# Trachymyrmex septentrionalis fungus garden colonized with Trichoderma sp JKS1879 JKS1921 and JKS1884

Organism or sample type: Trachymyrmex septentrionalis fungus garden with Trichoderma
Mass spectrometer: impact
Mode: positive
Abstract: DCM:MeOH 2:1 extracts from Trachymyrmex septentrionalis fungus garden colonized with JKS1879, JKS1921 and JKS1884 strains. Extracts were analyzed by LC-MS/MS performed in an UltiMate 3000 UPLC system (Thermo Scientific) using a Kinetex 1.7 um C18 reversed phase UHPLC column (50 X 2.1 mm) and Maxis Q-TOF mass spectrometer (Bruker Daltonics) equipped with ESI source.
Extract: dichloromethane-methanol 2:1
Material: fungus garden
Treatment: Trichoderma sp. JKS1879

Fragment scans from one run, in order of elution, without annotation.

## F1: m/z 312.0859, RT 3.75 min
- W (0-5%): 179.057 284.093 312.089 261.101 239.072 167.077
- M (5-20%): 222.043 103.062 264.071 164.037 238.087 166.023 249.074 224.076 107.051 268.095
- S (20-50%): 267.085 120.085 220.080
- Vs (50-100%): 266.081 165.021

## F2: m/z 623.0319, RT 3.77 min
- W (0-5%): 373.963 287.948 494.002
- M (5-20%): 455.986 415.972 413.976 541.007 331.953 351.960 289.943 457.981 478.988 559.020
- S (20-50%): 477.989 558.016 475.994 393.969
- Vs (50-100%): 540.006 623.032

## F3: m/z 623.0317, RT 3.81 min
- W (0-5%): 373.963 269.936 559.018 291.939
- M (5-20%): 413.976 415.971 541.010 331.953 351.959 289.945 457.982 395.966 290.927 353.959
- S (20-50%): 477.989 558.016 393.970 475.992 455.986
- Vs (50-100%): 540.006 623.033

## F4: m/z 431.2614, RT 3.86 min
- W (0-5%): 373.257 172.136 355.247
- M (5-20%): 414.253 231.084 395.237 270.209 184.072
- Vs (50-100%): 431.260 413.249

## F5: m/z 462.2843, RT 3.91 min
- W (0-5%): 252.194 205.155 173.139 135.119 146.120 265.106 237.115 184.104 203.112 161.098 234.113 418.277 171.120 220.094 135.082 133.107 181.119 219.137
- M (5-20%): 270.207 158.119 189.129
- Vs (50-100%): 462.283

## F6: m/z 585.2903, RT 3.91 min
- W (0-5%): 176.119 545.322 245.022 339.185 362.207
- M (5-20%): 214.126 234.114 558.019 543.290 233.106 345.188 232.141 132.085 107.088 374.178 513.147 317.187 213.094 395.156
- S (20-50%): 213.124 184.075
- Vs (50-100%): 232.097

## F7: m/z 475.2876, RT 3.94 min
- W (0-5%): 242.142 285.163 173.138 313.228 201.127 223.146 290.114
- M (5-20%): 276.116 439.266 458.287 200.092 147.120 279.086 263.161 121.105 440.269 275.060 275.176 168.066
- Vs (50-100%): 275.109 475.287 457.276

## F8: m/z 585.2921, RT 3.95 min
- W (0-5%): 373.172 346.185 310.128
- M (5-20%): 233.102 214.129 184.072 345.182 178.054 317.186 116.077 558.015
- S (20-50%): 234.111
- Vs (50-100%): 213.125 232.098

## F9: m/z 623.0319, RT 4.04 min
- W (0-5%): 329.958
- M (5-20%): 296.091 415.971 413.977 331.953 541.008 269.099 351.960 214.128 289.943 457.981 116.075 478.987
- S (20-50%): 477.989 558.017 475.993 393.970 455.986
- Vs (50-100%): 540.005 623.032 213.124 268.097

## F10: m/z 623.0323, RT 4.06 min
- W (0-5%): 353.953 291.939 287.948
- M (5-20%): 455.987 413.976 415.972 331.953 541.009 296.091 269.100 351.960 289.944 457.982 214.128
- S (20-50%): 477.989 268.098 213.125 558.016 393.969 475.994
- Vs (50-100%): 540.006 623.032

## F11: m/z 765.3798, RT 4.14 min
- W (0-5%): 246.132
- M (5-20%): 297.093 147.080 245.133 227.105 410.173 269.101 522.259 379.162 357.211 365.193
- S (20-50%): 268.097 409.174
- Vs (50-100%): 244.130 296.092

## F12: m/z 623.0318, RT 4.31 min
- W (0-5%): 329.958 269.937 559.019 287.948
- M (5-20%): 393.971 413.976 415.972 541.007 331.953 351.960 289.943 457.984 395.963 333.949 353.955 373.964
- S (20-50%): 477.989 558.017 475.993 455.987
- Vs (50-100%): 540.006 623.032

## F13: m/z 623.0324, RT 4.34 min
- W (0-5%): 269.938 333.948 290.927 373.965 478.990 391.974
- M (5-20%): 455.987 413.976 415.973 541.008 331.954 351.960 457.983 289.944 353.955
- S (20-50%): 477.989 558.017 393.970 475.992
- Vs (50-100%): 540.006 623.032

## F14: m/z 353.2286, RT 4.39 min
- W (0-5%): 121.062 135.116 198.138 111.086 229.061 223.157 143.088 200.052 312.061 313.974 235.171 283.102 262.124 243.067
- M (5-20%): 351.217 107.088 276.232 311.947 104.071 247.040 191.037
- Vs (50-100%): 353.229

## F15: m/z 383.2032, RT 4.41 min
- W (0-5%): 381.262 137.061 202.109 227.058
- M (5-20%): 296.115 211.096 153.057 151.081
- S (20-50%): 209.080
- Vs (50-100%): 210.087 295.115

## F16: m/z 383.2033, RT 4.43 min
- W (0-5%): 283.113 207.102 227.061 331.215
- M (5-20%): 151.075 96.025 239.085 211.093 153.053 365.196 235.097 179.066 138.067 209.084 296.118 195.100 383.206
- S (20-50%): 295.114
- Vs (50-100%): 210.088

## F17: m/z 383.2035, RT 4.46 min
- W (0-5%): 140.052 276.154 273.102 187.115 383.205 251.088
- M (5-20%): 225.112 211.095 239.090 153.058 235.093 151.074 195.104 179.067 283.113 177.139 227.058
- S (20-50%): 209.079 296.116
- Vs (50-100%): 210.087 295.116

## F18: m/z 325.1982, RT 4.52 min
- W (0-5%): 121.020 213.123 202.107 225.117 308.203 161.130 207.149 147.123 275.123 95.091 247.243 141.094 169.147 97.079 111.086
- M (5-20%): 307.183 281.172 192.023 207.101 121.108 306.104
- Vs (50-100%): 325.197

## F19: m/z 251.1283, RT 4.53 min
- W (0-5%): 140.029 149.137
- M (5-20%): 150.064 147.085 177.092 206.123 97.074 206.203
- S (20-50%): 121.034 205.125
- Vs (50-100%): 149.064

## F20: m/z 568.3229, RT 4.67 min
- M (5-20%): 438.222 222.092 326.138 412.210 224.110 140.075 312.121 211.148 105.123 120.089 384.173 151.053 140.147 195.143 525.317 383.190 157.112 347.038 193.020 241.161
- S (20-50%): 104.114
- Vs (50-100%): 184.074

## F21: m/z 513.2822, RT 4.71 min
- M (5-20%): 511.262 388.213 184.074 455.273 341.215 456.276 205.157 245.163 496.246 405.246 207.083 217.123 342.214 173.133 495.257 284.337 181.140 261.177 215.147 240.131
- Vs (50-100%): 513.286 387.215

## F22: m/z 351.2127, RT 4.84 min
- W (0-5%): 249.106 252.131 247.084 148.004 245.022 276.238 111.046 130.091 149.134 187.049 152.029 185.143 121.104 258.022 165.136 295.109 233.077
- M (5-20%): 349.207 102.097 202.109
- S (20-50%): 251.126
- Vs (50-100%): 351.216

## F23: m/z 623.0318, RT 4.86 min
- W (0-5%): 269.937 373.963 478.980 353.954 290.927 287.946
- M (5-20%): 455.987 413.976 415.971 541.008 331.953 351.958 457.982 289.943
- S (20-50%): 477.988 558.016 393.970 475.992
- Vs (50-100%): 540.005 623.032

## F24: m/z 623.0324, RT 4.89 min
- W (0-5%): 329.959 290.924 395.965 333.950 291.938 311.946 353.953
- M (5-20%): 415.971 331.954 413.976 541.008 351.960 289.943 457.983 478.989
- S (20-50%): 477.988 558.016 393.971 475.992 455.987
- Vs (50-100%): 623.032 540.006

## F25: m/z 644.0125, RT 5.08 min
- M (5-20%): 334.205 192.065 644.007 331.185 336.220
- Vs (50-100%): 335.217 333.204

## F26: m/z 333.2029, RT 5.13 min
- W (0-5%): 275.197 173.140 109.109 178.015 278.223 193.044 147.112 211.103 230.098 161.016 194.087 121.096 115.055 247.084 108.057 202.123 159.088 175.150 209.143
- M (5-20%): 317.204 331.198
- Vs (50-100%): 333.201

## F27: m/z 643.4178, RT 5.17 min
- W (0-5%): 317.209 330.173 332.186
- M (5-20%): 334.206 331.187 398.242 329.171 336.223 194.118 255.206 309.217 207.101
- Vs (50-100%): 335.218 333.203

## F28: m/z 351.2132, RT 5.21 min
- W (0-5%): 246.073 207.100 227.058 239.093 264.086 212.104 233.069 249.060 191.037 163.114 171.115 247.075 265.084 267.074 203.062 223.134
- M (5-20%): 245.068 263.079
- S (20-50%): 211.095
- Vs (50-100%): 351.213

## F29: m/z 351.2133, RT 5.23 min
- W (0-5%): 263.082 227.059 246.083 212.098 207.104 247.074 333.155 239.086 320.136 203.057 202.112 204.064 228.061 267.076 231.051 192.098 221.069
- M (5-20%): 245.071
- S (20-50%): 211.095
- Vs (50-100%): 351.212

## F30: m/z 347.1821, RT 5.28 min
- W (0-5%): 145.107 232.098
- M (5-20%): 247.087 217.077 229.075 262.112 187.068 147.125 255.071 179.115 233.119 152.116 129.112 177.128 245.073 161.100 278.109 247.064 210.255 312.187
- Vs (50-100%): 261.109 347.182

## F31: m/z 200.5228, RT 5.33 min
- M (5-20%): 140.148 175.113 146.072 131.052 159.089 135.083 132.062 161.102 155.061 107.053 134.075 117.074 147.081 163.077 171.129
- S (20-50%): 158.074 174.104 145.104 133.071 144.060
- Vs (50-100%): 173.097 145.068

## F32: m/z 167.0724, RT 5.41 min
- W (0-5%): 150.072 124.053
- M (5-20%): 149.064 111.050 96.058 112.052 105.075
- S (20-50%): 151.076
- Vs (50-100%): 121.032 123.049 95.054

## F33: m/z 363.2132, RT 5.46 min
- W (0-5%): 347.152 189.044 150.996 220.062 355.162 142.088 121.027 222.067 337.194 297.218 229.014 335.127 139.079 177.096 275.168 223.151 243.068 256.990 259.052
- M (5-20%): 249.112 331.186
- Vs (50-100%): 363.212

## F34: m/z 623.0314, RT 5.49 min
- W (0-5%): 478.988 333.948
- M (5-20%): 393.969 455.987 413.977 415.970 541.009 331.954 351.961 289.944 457.984 353.957
- S (20-50%): 477.988 558.016 475.993
- Vs (50-100%): 623.033 540.005

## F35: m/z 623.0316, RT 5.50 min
- W (0-5%): 291.937 333.948 559.024
- M (5-20%): 415.972 413.977 541.009 331.954 351.959 289.942 457.984 478.989 353.955 318.298
- S (20-50%): 477.987 558.016 455.985 393.971 475.994
- Vs (50-100%): 540.005 623.031

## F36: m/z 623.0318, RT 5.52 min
- W (0-5%): 269.936 287.948 457.983 559.015
- M (5-20%): 455.986 415.972 413.976 541.008 331.952 351.962 289.943 478.980 353.957 291.938
- S (20-50%): 477.989 558.017 393.971 475.992
- Vs (50-100%): 540.006 623.033

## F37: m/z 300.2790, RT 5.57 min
- W (0-5%): 281.267 205.203 123.116 281.301 291.776 192.085 276.204
- M (5-20%): 209.151 236.177 235.168 282.287 298.346 128.111 199.100 250.247 284.311 261.187 275.204
- S (20-50%): 298.309
- Vs (50-100%): 140.145

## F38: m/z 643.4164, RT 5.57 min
- M (5-20%): 332.193 333.197
- S (20-50%): 336.221
- Vs (50-100%): 335.218 331.188

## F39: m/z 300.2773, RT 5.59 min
- M (5-20%): 275.201 209.152 282.317 283.319 139.047 114.026 141.151 120.088 187.029 269.097 261.187 159.110 283.281 186.058 123.122 111.117 142.149 234.202 270.285
- S (20-50%): 298.310 235.172
- Vs (50-100%): 140.146

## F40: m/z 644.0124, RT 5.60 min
- M (5-20%): 333.201
- S (20-50%): 335.218 332.189
- Vs (50-100%): 331.186

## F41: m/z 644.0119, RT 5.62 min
- W (0-5%): 336.225
- M (5-20%): 335.214 332.191
- S (20-50%): 331.186 334.208
- Vs (50-100%): 333.203

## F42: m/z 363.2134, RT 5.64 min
- W (0-5%): 242.953 176.070 107.054 331.176
- M (5-20%): 218.105 154.044 184.080 121.069 202.103 335.155 283.068 189.102 201.080 160.078 208.077 219.110 329.187 141.150 159.062 302.198
- S (20-50%): 217.097
- Vs (50-100%): 363.215

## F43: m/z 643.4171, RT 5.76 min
- W (0-5%): 339.250
- M (5-20%): 337.235 335.212
- S (20-50%): 331.187 332.190 334.206
- Vs (50-100%): 333.202

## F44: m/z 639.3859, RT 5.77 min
- S (20-50%): 332.191 333.202
- Vs (50-100%): 331.187

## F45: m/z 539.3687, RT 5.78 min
- M (5-20%): 222.189 293.261 209.173 223.187 295.268 339.245 130.087 337.271 321.256 247.082 142.121 107.052 132.107 268.201 145.105 333.175 521.356
- S (20-50%): 154.161 368.257 210.187
- Vs (50-100%): 367.256 208.171

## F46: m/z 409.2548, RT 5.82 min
- M (5-20%): 169.050 322.170 368.280 409.257 145.057 293.173 133.105 321.123 249.157 195.128 248.091 254.123 293.003 137.132 275.124 141.079 152.083 209.131 95.023 119.090
- S (20-50%): 281.137
- Vs (50-100%): 321.165

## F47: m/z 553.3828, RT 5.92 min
- W (0-5%): 132.105 310.293 142.126
- M (5-20%): 224.200 353.276 307.275 309.294 327.265 194.118 223.191 325.210 166.124 268.194 184.076 324.216
- S (20-50%): 222.185 168.176 382.279
- Vs (50-100%): 381.273

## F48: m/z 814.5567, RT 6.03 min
- W (0-5%): 520.330 146.984
- S (20-50%): 104.112 519.324 460.250
- Vs (50-100%): 518.321 459.247

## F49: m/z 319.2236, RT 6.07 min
- M (5-20%): 317.169 247.068 183.120 165.069 172.042 145.106 145.047 95.094 128.986 98.096 181.126 192.050 225.083 302.210 145.033 209.050 257.153
- S (20-50%): 301.213
- Vs (50-100%): 319.225

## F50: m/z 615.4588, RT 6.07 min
- M (5-20%): 320.228 301.213
- Vs (50-100%): 319.223

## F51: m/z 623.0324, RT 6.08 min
- W (0-5%): 290.928 287.945 353.957 478.983 329.957 329.169
- M (5-20%): 455.984 413.976 415.971 541.008 331.953 351.959 457.983 289.943
- S (20-50%): 477.990 558.018 393.970 475.992
- Vs (50-100%): 540.006 623.031

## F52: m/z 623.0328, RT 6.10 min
- W (0-5%): 333.950
- M (5-20%): 475.994 455.987 415.972 413.975 331.953 541.008 351.959 192.068 289.942 353.956 324.228 457.985 395.966
- S (20-50%): 477.987 558.016 393.970
- Vs (50-100%): 540.006 623.032

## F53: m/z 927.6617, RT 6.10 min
- W (0-5%): 631.418 233.118 496.334
- M (5-20%): 371.210 317.175 184.074 341.204 613.415 357.183 337.173 615.421
- S (20-50%): 336.192 595.401 354.204
- Vs (50-100%): 353.199 335.189

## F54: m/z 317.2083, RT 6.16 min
- M (5-20%): 119.094 105.077 121.106 133.101 259.208 208.068 131.087 298.316 289.174 173.105 223.149 177.051 152.082 203.177 199.163 315.191 255.295 140.143 148.126 238.247 146.113
- Vs (50-100%): 317.207

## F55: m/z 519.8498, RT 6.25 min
- M (5-20%): 270.190 453.305 271.141 271.176 367.233 129.105 328.198 441.281 369.257 257.125 213.169 214.119 282.182 384.226
- S (20-50%): 299.171 340.259 184.171 356.192 118.127
- Vs (50-100%): 269.186 212.166 368.253

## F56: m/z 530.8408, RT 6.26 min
- W (0-5%): 463.271
- M (5-20%): 270.189 129.105 453.303 213.169 369.257 310.207 231.209 127.113 119.130
- S (20-50%): 118.127 368.252 184.171 340.257
- Vs (50-100%): 269.186 212.166

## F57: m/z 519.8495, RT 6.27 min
- M (5-20%): 271.179 282.183 370.206 453.308 357.196 441.287 469.269 242.149
- S (20-50%): 356.191 184.076 340.260 271.142 270.189 213.168 231.209 118.127 257.120
- Vs (50-100%): 269.186 212.166 368.254 299.170 184.170

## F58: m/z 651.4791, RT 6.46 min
- M (5-20%): 195.138 178.130 319.223 195.100 166.099 339.190 207.102
- S (20-50%): 338.237
- Vs (50-100%): 337.234 177.127

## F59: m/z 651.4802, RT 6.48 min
- M (5-20%): 341.206 338.237 339.190 208.104 335.195 319.226 649.435 649.464
- S (20-50%): 353.197 177.127
- Vs (50-100%): 207.101 337.235

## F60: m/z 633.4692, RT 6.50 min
- M (5-20%): 207.100 341.206 337.235
- S (20-50%): 320.227
- Vs (50-100%): 319.223

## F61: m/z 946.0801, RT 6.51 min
- W (0-5%): 355.200 483.303 374.238 523.333
- M (5-20%): 769.496 335.190 354.204 837.490 454.268 633.424 653.410 752.435 667.387 282.187 770.487 755.463 753.430
- S (20-50%): 632.427 768.497 341.206
- Vs (50-100%): 631.425 353.199

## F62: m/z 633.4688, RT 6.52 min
- W (0-5%): 214.119 384.225
- M (5-20%): 270.145 341.205 199.109 355.197 282.181 197.129 353.198 299.172
- S (20-50%): 320.227 207.100
- Vs (50-100%): 319.224

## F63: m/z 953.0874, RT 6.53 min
- W (0-5%): 651.383 395.263 938.533
- M (5-20%): 653.363 355.198 739.416 341.205 770.503 851.507 654.363 374.239 282.182 441.252 852.504 523.321
- S (20-50%): 769.502 738.417 440.250
- Vs (50-100%): 768.499
